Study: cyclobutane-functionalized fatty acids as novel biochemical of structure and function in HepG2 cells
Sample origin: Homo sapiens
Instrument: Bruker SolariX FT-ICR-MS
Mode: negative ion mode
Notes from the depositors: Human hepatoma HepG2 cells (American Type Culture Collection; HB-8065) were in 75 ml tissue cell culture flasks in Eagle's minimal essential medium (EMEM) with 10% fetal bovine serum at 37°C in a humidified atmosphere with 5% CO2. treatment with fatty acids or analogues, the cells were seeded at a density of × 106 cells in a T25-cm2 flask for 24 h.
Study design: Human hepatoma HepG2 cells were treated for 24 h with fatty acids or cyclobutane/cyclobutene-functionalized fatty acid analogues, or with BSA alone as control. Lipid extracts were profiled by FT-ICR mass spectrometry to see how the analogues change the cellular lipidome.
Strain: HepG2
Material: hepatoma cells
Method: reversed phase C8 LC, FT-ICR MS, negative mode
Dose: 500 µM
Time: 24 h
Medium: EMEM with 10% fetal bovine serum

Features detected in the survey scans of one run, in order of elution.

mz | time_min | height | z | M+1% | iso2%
459.196 | 47.31 | 7.3e4 | - | - | -
749.563 | 47.34 | 1.2e5 | - | - | -
981.097 | 47.38 | 1.1e5 | - | - | -
844.508 | 47.44 | 1.2e5 | - | - | -
778.530 | 47.47 | 1.1e5 | - | - | -
857.652 | 47.58 | 1.1e5 | - | - | -
830.556 | 47.59 | 8.4e4 | - | - | -
804.557 | 47.61 | 9.9e4 | - | - | -
459.196 | 47.62 | 9.9e4 | - | - | -
1425.911 | 47.64 | 1.3e5 | - | - | -
981.097 | 47.67 | 1.1e5 | - | - | -
650.029 | 47.71 | 7.1e4 | - | - | -
844.509 | 47.74 | 1.3e5 | - | - | -
459.196 | 47.80 | 6.9e4 | - | - | -
669.058 | 47.82 | 8.4e4 | - | - | -
855.571 | 47.83 | 1.6e5 | - | - | -
223.036 | 47.85 | 5.3e4 | - | - | -
749.563 | 47.94 | 9.6e4 | - | - | -
751.515 | 48.10 | 8.9e4 | - | - | -
778.530 | 48.13 | 1.0e5 | - | - | -
1426.915 | 48.16 | 1.2e5 | - | - | -
870.523 | 48.17 | 1.3e5 | - | - | -
830.559 | 48.19 | 1.3e5 | - | - | -
804.556 | 48.19 | 1.2e5 | - | - | -
833.585 | 48.20 | 1.1e5 | - | - | -
844.509 | 48.25 | 1.1e5 | - | - | -
1425.909 | 48.28 | 9.5e4 | - | - | -
669.057 | 48.32 | 6.8e4 | - | - | -
459.196 | 48.34 | 9.8e4 | - | - | -
747.547 | 48.34 | 8.7e4 | - | - | -
804.557 | 48.52 | 1.4e5 | - | - | -
459.196 | 48.52 | 7.6e4 | - | - | -
1454.944 | 48.55 | 1.5e5 | - | - | -
1428.931 | 48.64 | 1.1e5 | - | - | -
747.548 | 48.64 | 8.0e4 | - | - | -
830.557 | 48.67 | 1.0e5 | - | - | -
669.085 | 48.67 | 6.8e4 | - | - | -
981.097 | 48.68 | 1.3e5 | - | - | -
778.530 | 48.68 | 8.7e4 | - | - | -
742.521 | 48.74 | 1.0e5 | - | - | -
